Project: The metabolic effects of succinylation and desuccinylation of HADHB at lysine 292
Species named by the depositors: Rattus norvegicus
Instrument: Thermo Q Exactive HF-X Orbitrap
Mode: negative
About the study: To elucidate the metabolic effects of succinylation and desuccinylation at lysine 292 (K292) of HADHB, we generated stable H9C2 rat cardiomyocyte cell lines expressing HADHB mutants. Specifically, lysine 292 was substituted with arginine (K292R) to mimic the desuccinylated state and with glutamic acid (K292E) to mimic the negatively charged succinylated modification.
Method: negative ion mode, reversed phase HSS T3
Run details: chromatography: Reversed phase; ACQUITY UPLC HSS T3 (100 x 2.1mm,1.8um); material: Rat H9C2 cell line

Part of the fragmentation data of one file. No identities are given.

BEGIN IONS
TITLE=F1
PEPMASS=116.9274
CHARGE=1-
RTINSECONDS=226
116.9270 100
100.9252 1
99.9248 15
END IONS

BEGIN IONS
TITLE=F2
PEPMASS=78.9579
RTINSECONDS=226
78.9577 100
END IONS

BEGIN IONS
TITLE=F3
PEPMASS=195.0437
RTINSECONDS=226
195.0461 13
179.0200 5
177.0388 17
176.9351 5
160.8414 41
130.9917 5
114.0259 33
113.0195 47
112.0137 20
96.9681 100
90.0263 6
89.0539 8
89.0203 30
88.0474 18
88.0137 16
87.0405 6
78.9577 30
END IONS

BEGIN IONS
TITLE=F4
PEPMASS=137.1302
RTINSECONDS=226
137.1301 21
108.0206 5
94.0368 6
93.0337 100
END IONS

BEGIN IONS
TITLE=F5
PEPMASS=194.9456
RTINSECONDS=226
179.0199 4
177.0388 18
176.9351 5
160.8414 38
130.9918 7
114.0259 31
113.0195 47
112.0137 21
96.9681 100
90.0262 5
89.0538 7
89.0203 29
88.0473 17
88.0136 15
87.0405 5
78.9577 30
END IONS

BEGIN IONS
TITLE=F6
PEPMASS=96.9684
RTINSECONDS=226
96.9681 21
78.9577 100
END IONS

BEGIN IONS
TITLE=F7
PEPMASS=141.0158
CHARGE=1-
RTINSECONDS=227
59.0127 100
END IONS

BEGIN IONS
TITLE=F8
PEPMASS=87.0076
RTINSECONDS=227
87.0074 100
59.0127 6
58.0048 1
END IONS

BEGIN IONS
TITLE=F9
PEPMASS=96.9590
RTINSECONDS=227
96.9589 23
78.9577 100
END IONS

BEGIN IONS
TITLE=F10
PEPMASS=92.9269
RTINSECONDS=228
92.9269 100
74.9901 2
65.0387 3
65.0134 5
59.0127 4
END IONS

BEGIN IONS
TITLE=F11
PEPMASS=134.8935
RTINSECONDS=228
134.8927 100
107.0484 6
107.0355 9
92.0238 79
END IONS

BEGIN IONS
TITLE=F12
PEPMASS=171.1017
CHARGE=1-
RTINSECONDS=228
171.1028 100
153.0901 1
136.8621 1
134.8646 1
127.9555 1
127.1112 7
127.0758 11
125.0955 3
115.9195 1
109.0648 2
99.9248 2
99.0798 1
96.9681 2
89.0231 18
83.0494 1
78.9578 2
59.0127 2
57.0336 1
END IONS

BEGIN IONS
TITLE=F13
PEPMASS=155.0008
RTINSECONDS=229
136.9166 12
113.0595 7
111.0803 5
96.9681 100
95.0493 5
78.9577 38
59.0127 35
END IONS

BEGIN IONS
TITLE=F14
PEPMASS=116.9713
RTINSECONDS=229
100.9255 5
99.9248 100
END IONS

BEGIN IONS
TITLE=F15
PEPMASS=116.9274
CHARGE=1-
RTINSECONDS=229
116.9270 100
100.9253 1
99.9248 15
END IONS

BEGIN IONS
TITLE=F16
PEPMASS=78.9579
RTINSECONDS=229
78.9577 100
END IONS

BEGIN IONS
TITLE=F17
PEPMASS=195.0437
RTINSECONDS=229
195.0432 14
177.0391 11
176.9349 5
160.8415 38
132.0376 4
130.9917 6
114.0260 33
113.0196 52
112.0138 23
96.9681 100
90.0263 5
89.0539 8
89.0203 31
88.0474 17
88.0137 16
87.0406 7
78.9577 31
END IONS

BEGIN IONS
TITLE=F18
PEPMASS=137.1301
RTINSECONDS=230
137.1303 13
94.0368 6
93.0338 100
END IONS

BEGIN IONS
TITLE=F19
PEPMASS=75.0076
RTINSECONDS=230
75.0075 100
72.9918 5
57.9925 1
END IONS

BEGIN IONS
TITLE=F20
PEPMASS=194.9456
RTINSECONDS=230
177.0387 10
176.9348 5
160.8413 36
130.9917 6
114.0259 31
113.0195 48
112.0137 22
96.9681 100
90.0262 5
89.0538 7
89.0203 31
88.0473 19
88.0136 16
87.0405 6
78.9577 31
60.0521 4
END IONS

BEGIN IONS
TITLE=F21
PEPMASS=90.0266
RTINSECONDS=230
90.0269 100
87.0075 23
71.0125 28
59.0127 14
END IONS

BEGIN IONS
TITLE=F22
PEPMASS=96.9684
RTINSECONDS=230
96.9681 20
78.9577 100
END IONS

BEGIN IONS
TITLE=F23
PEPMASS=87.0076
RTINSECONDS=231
87.0074 100
83.1120 2
59.0127 5
END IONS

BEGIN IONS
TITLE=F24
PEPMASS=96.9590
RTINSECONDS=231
96.9589 23
78.9577 100
END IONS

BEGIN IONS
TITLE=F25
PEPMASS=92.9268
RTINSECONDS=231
92.9269 100
65.0387 3
65.0135 5
59.0127 4
END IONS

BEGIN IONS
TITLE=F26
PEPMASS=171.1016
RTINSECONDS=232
171.1028 100
153.0901 2
136.8618 1
134.8642 1
127.1112 7
127.0758 8
125.0953 3
115.9194 1
111.0804 1
109.0647 1
99.9248 2
99.0800 1
96.9683 2
89.0231 16
78.9577 1
59.0127 1
END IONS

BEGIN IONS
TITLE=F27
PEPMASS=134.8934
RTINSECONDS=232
134.8927 100
107.0484 6
107.0356 9
92.0238 84
END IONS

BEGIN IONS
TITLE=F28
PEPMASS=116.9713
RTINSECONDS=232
100.9254 5
99.9248 100
END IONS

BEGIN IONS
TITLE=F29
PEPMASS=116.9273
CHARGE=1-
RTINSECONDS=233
116.9270 100
100.9254 1
99.9248 15
END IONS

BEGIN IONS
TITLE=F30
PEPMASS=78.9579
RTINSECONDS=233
78.9577 100
END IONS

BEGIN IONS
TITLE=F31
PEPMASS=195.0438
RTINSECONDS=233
195.0432 13
177.0386 4
176.9349 5
160.8414 35
132.0376 4
130.9916 6
114.0259 35
113.0195 52
112.0137 22
96.9681 100
90.0263 5
89.0537 8
89.0203 32
88.0473 20
88.0136 17
87.0405 7
78.9577 33
END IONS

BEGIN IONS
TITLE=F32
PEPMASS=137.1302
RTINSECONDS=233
137.1300 23
108.0207 5
94.0368 5
93.0337 100
END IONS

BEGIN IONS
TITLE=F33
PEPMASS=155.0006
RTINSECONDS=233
136.9169 13
113.0598 5
96.9682 100
78.9578 39
59.0128 37
END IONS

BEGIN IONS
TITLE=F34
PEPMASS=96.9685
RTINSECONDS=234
96.9681 21
78.9577 100
END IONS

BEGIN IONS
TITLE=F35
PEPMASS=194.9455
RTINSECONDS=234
177.0395 4
176.9349 5
160.8415 30
132.0375 4
130.9918 7
114.0260 32
113.0196 48
112.0138 21
96.9681 100
90.0261 5
89.0538 8
89.0203 29
88.0474 19
88.0137 16
87.0405 7
78.9577 31
60.0522 4
END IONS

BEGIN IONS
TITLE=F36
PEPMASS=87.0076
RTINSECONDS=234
87.0074 100
59.0127 5
END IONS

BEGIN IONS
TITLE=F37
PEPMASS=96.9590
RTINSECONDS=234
96.9589 23
78.9577 100
END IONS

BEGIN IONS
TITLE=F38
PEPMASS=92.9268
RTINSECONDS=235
92.9269 100
73.0407 1
66.0332 2
65.0388 2
65.0134 5
59.0128 5
END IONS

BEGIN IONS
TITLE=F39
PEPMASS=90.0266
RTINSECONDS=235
90.0269 100
87.0075 21
71.0126 28
59.0127 13
END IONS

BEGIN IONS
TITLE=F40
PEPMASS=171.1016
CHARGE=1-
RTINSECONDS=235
171.1028 100
153.0903 2
134.8634 1
128.8990 1
127.9555 1
127.1112 8
127.0758 6
125.0956 3
115.9195 1
111.0803 1
109.0646 2
99.9249 2
99.0798 1
96.9683 2
89.0231 17
78.9578 2
59.0127 1
END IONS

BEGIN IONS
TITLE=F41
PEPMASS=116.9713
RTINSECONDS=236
100.9252 5
99.9247 100
END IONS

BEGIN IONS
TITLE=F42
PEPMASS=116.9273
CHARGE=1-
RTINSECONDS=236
116.9268 100
100.9252 1
99.9247 16
END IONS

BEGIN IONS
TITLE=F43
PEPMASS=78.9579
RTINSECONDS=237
78.9577 100
END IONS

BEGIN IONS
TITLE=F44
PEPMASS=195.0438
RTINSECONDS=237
195.0458 17
176.9345 5
160.8411 32
132.0375 5
130.9915 6
114.0258 39
113.0207 58
112.0136 26
96.9680 100
90.0262 6
89.0538 9
89.0202 36
88.0473 21
88.0136 19
87.0413 8
78.9576 30
END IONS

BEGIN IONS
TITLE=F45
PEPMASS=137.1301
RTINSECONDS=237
137.1302 54
108.0206 12
94.0369 6
93.0337 100
END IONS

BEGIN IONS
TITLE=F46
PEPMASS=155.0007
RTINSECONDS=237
136.9168 13
113.0595 7
111.0804 5
96.9681 100
95.0494 5
78.9577 41
59.0127 42
END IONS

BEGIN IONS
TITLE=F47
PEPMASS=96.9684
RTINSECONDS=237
96.9681 21
78.9577 100
END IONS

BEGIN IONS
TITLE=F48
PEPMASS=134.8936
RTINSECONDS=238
134.8928 100
107.0485 7
107.0356 9
92.0238 88
END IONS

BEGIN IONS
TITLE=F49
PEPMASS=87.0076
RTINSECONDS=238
87.0074 100
60.9417 1
59.0127 5
END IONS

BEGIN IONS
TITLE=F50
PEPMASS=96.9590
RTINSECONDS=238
96.9589 23
78.9577 100
END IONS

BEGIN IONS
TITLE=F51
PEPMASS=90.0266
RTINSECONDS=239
90.0269 100
87.0074 23
71.0126 33
59.0127 12
END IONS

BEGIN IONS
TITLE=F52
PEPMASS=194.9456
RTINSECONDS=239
176.9353 4
160.8415 27
132.0376 4
130.9918 6
114.0260 40
113.0197 59
112.0139 25
96.9682 100
90.0262 7
89.0539 8
89.0204 35
88.0474 22
88.0138 19
87.0406 8
78.9578 32
60.0522 4
END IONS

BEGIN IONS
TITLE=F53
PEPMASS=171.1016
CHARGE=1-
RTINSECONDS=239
171.1028 100
153.0901 2
136.8612 1
127.9553 1
127.1113 7
127.0758 5
125.0956 3
115.9197 1
109.0644 1
99.9248 1
99.0799 1
96.9683 2
89.0231 15
78.9579 1
71.0491 1
59.0127 1
57.0336 1
END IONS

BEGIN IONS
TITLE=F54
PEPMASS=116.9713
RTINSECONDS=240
100.9255 5
99.9248 100
END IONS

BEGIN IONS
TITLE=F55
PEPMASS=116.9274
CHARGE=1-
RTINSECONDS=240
116.9268 100
100.9253 1
99.9247 14
END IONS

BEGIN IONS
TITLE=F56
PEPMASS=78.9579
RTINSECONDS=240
78.9577 100
END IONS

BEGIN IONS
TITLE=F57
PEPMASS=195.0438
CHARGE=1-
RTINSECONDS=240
195.0433 35
176.9351 5
160.8414 31
132.0375 6
130.9915 6
114.0260 42
113.0195 62
112.0137 29
96.9681 100
90.0262 6
89.0537 9
89.0203 38
88.0474 22
88.0137 20
87.0405 9
78.9577 32
60.0522 4
59.0126 4
END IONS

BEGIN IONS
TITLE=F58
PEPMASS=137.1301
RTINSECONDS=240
137.1303 74
108.0206 15
94.0369 6
93.0337 100
78.9577 4
END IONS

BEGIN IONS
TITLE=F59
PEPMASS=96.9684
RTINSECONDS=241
96.9681 21
78.9577 100
END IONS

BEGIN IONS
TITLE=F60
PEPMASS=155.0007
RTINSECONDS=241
136.9169 12
113.0597 9
111.0805 9
96.9682 100
95.0495 7
78.9578 40
59.0128 38
END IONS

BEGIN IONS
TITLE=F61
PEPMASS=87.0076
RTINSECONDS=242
87.0074 100
80.9398 2
79.9422 2
59.0127 6
END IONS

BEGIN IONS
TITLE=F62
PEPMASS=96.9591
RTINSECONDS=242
96.9589 24
78.9577 100
END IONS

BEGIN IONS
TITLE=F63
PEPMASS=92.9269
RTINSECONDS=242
92.9269 100
74.9901 2
66.0337 2
65.0134 6
59.0127 4
END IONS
